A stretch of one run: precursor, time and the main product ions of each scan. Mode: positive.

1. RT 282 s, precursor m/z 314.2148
# vs (>50%)
159.067	314.211
# s (15-50%)
158.058	160.071	172.076	175.061	176.068	184.074	296.201
# m (4-15%)
146.057	162.052	171.072	173.078	174.054	183.066	185.076	188.072	197.081	198.093	200.107	202.088	210.092	212.105	214.122	216.093	230.120	296.333	312.198

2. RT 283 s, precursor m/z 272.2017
# vs (>50%)
272.199
# s (15-50%)
159.068	172.072	185.079	270.186
# m (4-15%)
146.061	147.066	160.071	173.080	175.065	184.074	188.066
# w (<4%)
118.062	142.068	161.037	162.052	168.084	170.068	182.094	186.072	187.055	191.078	198.102	202.078	241.143

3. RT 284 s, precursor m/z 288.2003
# vs (>50%)
288.198
# s (15-50%)
159.068
# m (4-15%)
162.055	172.075	175.062	188.070	286.184
# w (<4%)
146.060	147.068	158.059	160.071	173.081	176.068	186.080	187.088	189.076	270.188

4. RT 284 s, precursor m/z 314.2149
# vs (>50%)
314.212
# s (15-50%)
159.069	162.056	172.075	175.064	184.076	188.071	198.091
# m (4-15%)
132.041	146.064	158.061	160.072	174.049	176.066	185.082	186.088	189.078	200.087	202.088	212.108	214.122	216.095	224.105	226.122	244.132	296.207	297.193	312.209

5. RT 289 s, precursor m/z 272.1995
# vs (>50%)
272.197
# s (15-50%)
159.071	172.071	175.063	184.076	185.081	186.061	270.185
# m (4-15%)
117.053	144.073	146.061	147.066	160.068	168.062	170.867	174.086	176.055	187.065	188.068	201.084	230.117	251.830
# w (<4%)
171.067	189.075

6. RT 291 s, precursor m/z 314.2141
# vs (>50%)
314.211
# s (15-50%)
159.068	172.075	175.060	184.074
# m (4-15%)
130.065	158.060	160.073	162.054	173.079	174.055	176.066	185.080	186.082	188.073	189.076	196.079	198.088	212.110	216.107	296.203	312.211
# w (<4%)
147.070	163.057	199.080	200.103	203.094	226.120

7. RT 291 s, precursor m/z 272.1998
# vs (>50%)
270.186	272.200
# s (15-50%)
159.068	172.072	175.055	184.076	185.083
# m (4-15%)
119.082	146.061	147.087	160.061	162.060	168.082	173.099	176.074	182.102	186.064	188.062	189.074	199.108
# w (<4%)
187.083

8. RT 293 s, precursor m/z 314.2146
# vs (>50%)
314.210
# s (15-50%)
159.067	175.061	184.074
# m (4-15%)
146.060	147.066	158.059	160.068	162.054	172.077	173.080	174.052	176.067	185.081	186.058	188.070	196.075	198.088	210.092	216.102	312.220
# w (<4%)
189.073	199.092	202.085	211.094	212.106	230.117	296.195

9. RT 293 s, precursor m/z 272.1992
# vs (>50%)
270.182	272.198
# s (15-50%)
159.066	175.060	184.074	185.083	188.068
# m (4-15%)
93.015	130.063	132.077	139.067	147.067	158.060	160.067	172.077	174.090	180.095	186.068	187.064	189.066	198.084	200.062	201.073	214.094

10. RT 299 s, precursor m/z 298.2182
# vs (>50%)
298.216
# s (15-50%)
159.067	172.075	184.075
# m (4-15%)
168.081	185.082	186.088
# w (<4%)
158.059	160.074	173.081	174.085	175.058	196.077	198.089	199.101	212.099	224.114	296.202

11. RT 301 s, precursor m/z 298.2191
# vs (>50%)
298.217
# s (15-50%)
159.068	184.075	185.082
# m (4-15%)
172.074	173.084	186.089	296.204
# w (<4%)
158.059	160.068	168.081	183.073	198.090	199.099	210.089	211.092	214.118

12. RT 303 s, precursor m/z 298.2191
# vs (>50%)
298.215
# s (15-50%)
159.068	172.075	184.075	185.082
# m (4-15%)
168.080	173.083	186.091	198.088	296.201
# w (<4%)
145.054	158.058	160.075	200.102	210.091	211.097

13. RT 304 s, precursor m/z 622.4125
# vs (>50%)
622.406
# s (15-50%)
546.389
# m (4-15%)
219.028	243.157	252.175	260.101	274.206	277.180	284.228	310.244	315.210	330.968	352.182	384.292	385.307	404.791	459.355	485.337	503.345	504.360	505.367	521.350	528.334	531.400	558.409	563.098	593.832	604.395

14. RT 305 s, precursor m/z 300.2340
# vs (>50%)
298.217	300.230
# s (15-50%)
159.067	172.075	184.075
# m (4-15%)
160.071	185.084	186.090
# w (<4%)
173.081

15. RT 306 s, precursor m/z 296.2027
# vs (>50%)
184.075	185.082
# s (15-50%)
159.068	168.081	172.072	186.090
# m (4-15%)
129.069	146.061	160.075	167.072	173.082	183.069	198.095	199.090	210.093	212.106

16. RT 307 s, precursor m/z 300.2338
# vs (>50%)
298.216	300.231
# s (15-50%)
172.074	184.076
# m (4-15%)
159.067	173.080	185.080	186.088
# w (<4%)
160.074	168.080	198.088

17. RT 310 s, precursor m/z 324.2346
# vs (>50%)
172.077	324.234
# s (15-50%)
159.068	184.074	198.092	199.095
# m (4-15%)
83.079	100.021	143.072	146.038	155.030	160.076	168.079	173.081	180.087	183.063	185.085	190.031	196.071	197.084	200.103	224.114	284.228
# w (<4%)
161.046	170.065	239.099	254.152	268.170

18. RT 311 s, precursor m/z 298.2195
# vs (>50%)
298.217
# s (15-50%)
159.068	172.075	184.076	185.082
# m (4-15%)
168.081	186.090
# w (<4%)
160.075	173.082	198.090

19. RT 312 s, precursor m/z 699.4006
# vs (>50%)
315.100	407.275	699.404
# s (15-50%)
408.279	503.242	553.333
# m (4-15%)
153.061	201.002	211.131	297.083	316.110	333.121	357.184	359.239	409.287	410.294	415.180	417.964	554.345	555.339	556.410	566.461	593.801
# w (<4%)
300.222	316.288	390.278	420.248	538.225

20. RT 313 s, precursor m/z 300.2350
# vs (>50%)
300.233
# s (15-50%)
159.067	298.217
# m (4-15%)
172.075	184.075	185.082
# w (<4%)
160.071	173.080	186.090	198.091

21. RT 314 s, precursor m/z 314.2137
# vs (>50%)
314.211
# s (15-50%)
159.068	175.063	188.071
# m (4-15%)
146.056	158.056	160.072	162.054	172.074	174.054	176.069	183.067	184.077	186.082	198.089	312.225
# w (<4%)
147.071	170.062	173.078	189.076	200.072	202.087	210.079	227.101	230.117	240.135	245.109	298.212

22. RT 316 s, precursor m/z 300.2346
# vs (>50%)
300.231
# s (15-50%)
159.067
# m (4-15%)
172.073	184.075	298.216
# w (<4%)
126.017	148.063	152.045	160.076	161.072	167.072	168.079	173.080	185.083	186.088	200.108	202.241	214.122	228.120

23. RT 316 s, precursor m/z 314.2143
# vs (>50%)
314.214
# s (15-50%)
159.068	175.062
# m (4-15%)
145.051	146.060	147.067	162.055	172.072	174.056	176.068	183.067	184.075	188.070	189.071	198.090	199.101	202.087	296.329	312.204
# w (<4%)
92.990	120.044	144.081	158.058	186.070	200.075	203.089	212.095	244.132

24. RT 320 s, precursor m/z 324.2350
# vs (>50%)
324.233
# s (15-50%)
159.068	172.075	184.074	198.089
# m (4-15%)
160.073	173.081	185.082	186.087	199.097	224.109
# w (<4%)
168.076	183.069	187.096	190.033	200.104	210.090	211.097	226.118	238.118	256.174

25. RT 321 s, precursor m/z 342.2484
# vs (>50%)
159.067	160.069	172.072	340.228
# s (15-50%)
107.096	145.153	158.060	162.052	173.080	183.066	184.074	185.086	186.083	188.068	198.086	200.098	214.094	222.104	223.084	252.174	267.148	268.180	269.100	311.210	324.229	340.407
# m (4-15%)
201.073	224.104

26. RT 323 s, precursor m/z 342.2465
# vs (>50%)
342.243
# s (15-50%)
159.071	172.073	175.067	184.073	186.058	196.074	228.136	230.117	340.225
# m (4-15%)
158.056	162.051	173.087	183.061	187.057	197.072	198.117	200.105	204.076	210.093	224.100	235.847	242.124	243.117	244.142	282.286	323.209	324.229

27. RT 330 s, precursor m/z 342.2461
# vs (>50%)
342.241
# s (15-50%)
159.067	172.072	175.064
# m (4-15%)
82.112	129.077	158.058	160.068	167.081	183.058	184.075	185.081	186.063	188.071	197.081	198.091	202.086	268.171	292.356	324.223	340.231
# w (<4%)
86.116	173.083	176.067	215.131	227.120	243.157	252.140

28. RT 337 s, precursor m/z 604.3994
# vs (>50%)
604.398
# s (15-50%)
485.336	558.415
# m (4-15%)
133.083	172.078	199.100	227.178	274.175	287.192	288.197	289.204	314.210	316.226	344.226	346.108	382.261	384.295	397.210	439.329	457.333	458.314	463.336	487.348	503.352	504.351	528.387	546.375	547.425

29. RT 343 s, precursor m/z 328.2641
# vs (>50%)
328.261
# s (15-50%)
184.075	326.249
# m (4-15%)
130.070	143.087	159.066	160.070	161.064	172.078	173.077	185.085	186.087	187.099	189.048	198.093	199.090	207.056	255.139	325.069	325.310
# w (<4%)
146.030	203.094	270.210

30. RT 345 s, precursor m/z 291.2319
# vs (>50%)
289.198
# s (15-50%)
176.062	179.104	288.193
# m (4-15%)
111.985	132.085	147.087	151.056	175.069	178.074	188.068

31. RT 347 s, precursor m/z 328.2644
# vs (>50%)
326.248	328.266
# s (15-50%)
159.069	184.075	185.083	186.091
# m (4-15%)
120.044	172.072	173.087	181.106	189.057	198.093	210.186	214.169	291.158	309.224
# w (<4%)
258.070	282.115	310.323	325.954

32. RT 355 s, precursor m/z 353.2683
# vs (>50%)
159.065	172.071	173.085	184.071	186.089
# s (15-50%)
198.093	199.099	353.271

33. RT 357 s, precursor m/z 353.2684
# vs (>50%)
172.071
# s (15-50%)
159.065	184.078	353.269
# m (4-15%)
120.051	156.080	173.090	174.090	186.086	214.132	222.904	242.155	246.158	255.017

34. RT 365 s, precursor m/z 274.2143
# vs (>50%)
274.213
# s (15-50%)
159.066	175.061	258.186	259.190
# m (4-15%)
147.064	170.085	172.074	173.082	174.098	188.068	216.095	231.161	260.203	261.191	272.206

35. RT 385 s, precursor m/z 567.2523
# vs (>50%)
294.061
# s (15-50%)
286.181	295.053	567.244
# m (4-15%)
89.044	109.144	149.096	183.049	202.096	219.113	247.239	267.023	270.195	282.275	289.051	301.161	308.316	312.077	387.261	434.717	466.206	496.294	551.525

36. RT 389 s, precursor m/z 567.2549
# vs (>50%)
294.060	567.250
# s (15-50%)
295.065
# m (4-15%)
95.080	122.113	124.122	139.113	181.158	211.093	215.019	239.031	247.250	264.292	265.249	266.061	267.066	267.253	282.144	283.284	291.202	327.026	361.187	396.270	451.395	506.328	523.380	526.446

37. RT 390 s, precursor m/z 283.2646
# vs (>50%)
186.056	226.099
# s (15-50%)
73.066	104.044	113.081	116.117	117.074	120.058	125.104	135.120	146.061	147.064	153.069	162.053	168.079	172.170	174.057	175.064	184.069	188.069	200.063	201.074	202.088	244.172	258.275	266.150	267.180

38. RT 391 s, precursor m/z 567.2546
# vs (>50%)
294.061	567.254
# s (15-50%)
295.069
# m (4-15%)
102.097	109.104	140.953	149.120	167.139	181.158	185.148	187.152	213.098	226.210	241.263	249.238	265.049	265.184	267.014	268.171	284.325	287.170	307.065	321.277	362.157	373.255	478.439	485.309	551.467

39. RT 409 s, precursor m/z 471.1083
# vs (>50%)
172.115
# s (15-50%)
116.053
# m (4-15%)
128.144	133.097	182.016	208.066	268.014	268.160	273.194	309.986	311.288	313.295	368.358	370.366	468.397

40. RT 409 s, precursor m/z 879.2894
# vs (>50%)
471.104	473.102
# s (15-50%)
172.115	472.106
# m (4-15%)
116.054	128.142	286.030	474.108	475.103

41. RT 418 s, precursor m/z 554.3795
# vs (>50%)
551.632
# s (15-50%)
298.343	550.631	552.632
# m (4-15%)
112.046	163.141	191.175	211.148	246.057	270.173	286.176	313.192	314.186	340.330	360.205	420.220	452.449	534.327	551.216

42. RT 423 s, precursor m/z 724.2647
# vs (>50%)
685.442
# s (15-50%)
683.240	686.444
# m (4-15%)
667.211	684.241	685.238

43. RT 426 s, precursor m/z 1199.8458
# vs (>50%)
537.400
# s (15-50%)
538.402
# m (4-15%)
539.398	577.340	685.441	686.445

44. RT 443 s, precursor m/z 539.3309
# vs (>50%)
497.277
# s (15-50%)
441.215	498.285	537.399	539.329
# m (4-15%)
286.178	311.099	315.149	356.154	442.216	443.696	499.394	536.612	537.611

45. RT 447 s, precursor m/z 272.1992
# vs (>50%)
272.197
# s (15-50%)
159.068	160.065	270.182
# m (4-15%)
156.086	168.080	174.055	175.048	176.062	184.075	185.086	186.069	187.097	188.066	240.093

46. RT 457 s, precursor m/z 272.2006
# vs (>50%)
272.199
# s (15-50%)
146.061	159.068	172.072	175.057	184.076	185.075	270.184
# m (4-15%)
130.063	131.068	156.080	160.075	168.079	188.060	198.089	200.081	226.113	256.138

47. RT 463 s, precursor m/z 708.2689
# vs (>50%)
667.236
# s (15-50%)
668.238	669.233
# m (4-15%)
299.026	317.038	319.015	333.065	383.089	415.110	433.120	651.202	652.210	653.198	670.236	685.245

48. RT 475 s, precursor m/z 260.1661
# vs (>50%)
175.059
# s (15-50%)
146.058	147.067	176.066	188.064
# m (4-15%)
105.034	136.083	148.065	159.073	161.046	162.054	172.076	177.057	183.074	184.067	186.054	187.050	189.071	190.073	258.180

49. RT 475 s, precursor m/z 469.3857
# vs (>50%)
368.346
# s (15-50%)
172.109	287.171	311.289	312.288	369.352
# m (4-15%)
102.089	116.051	124.120	184.171	220.018	259.123	267.250	279.762	286.044	288.204	309.243	328.323	329.320	331.313	370.355	416.944	467.456	469.382

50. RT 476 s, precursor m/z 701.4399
# vs (>50%)
701.430
# m (4-15%)
226.947	258.139	313.201	503.229	598.122	698.490	699.435
# w (<4%)
358.125

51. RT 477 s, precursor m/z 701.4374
# vs (>50%)
701.432
# s (15-50%)
226.950
# m (4-15%)
119.089	164.921	191.088	261.161	265.983	347.307	352.123	552.756	631.473	678.014	699.475

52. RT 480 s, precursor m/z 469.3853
# vs (>50%)
368.354
# s (15-50%)
116.048	172.115	287.165	311.298	328.314	369.364
# m (4-15%)
85.066	102.093	266.961	284.261	286.018	286.198	305.189	312.292	350.390	368.192	370.354	394.369	466.532

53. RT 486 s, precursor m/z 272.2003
# vs (>50%)
270.185	272.199
# s (15-50%)
159.066	160.074	184.075
# m (4-15%)
146.062	147.065	157.085	158.061	161.081	168.081	169.081	172.078	175.059	185.086	186.055	188.078	189.076	194.096	211.131	212.123	216.143	231.115	247.842

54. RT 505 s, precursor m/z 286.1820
# vs (>50%)
175.063	186.057
# s (15-50%)
147.070	174.048	187.051	188.071	202.084
# m (4-15%)
105.067	133.053	146.065	154.063	159.068	160.070	161.039	162.052	170.093	171.059	172.082	173.074	176.072	189.074	201.083	230.127	231.027	242.132	254.152	270.100

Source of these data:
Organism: Pseudomonas aeruginosa
MS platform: microTOF LC
Run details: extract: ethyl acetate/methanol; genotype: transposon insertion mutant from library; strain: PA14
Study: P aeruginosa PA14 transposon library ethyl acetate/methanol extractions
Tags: proteomics
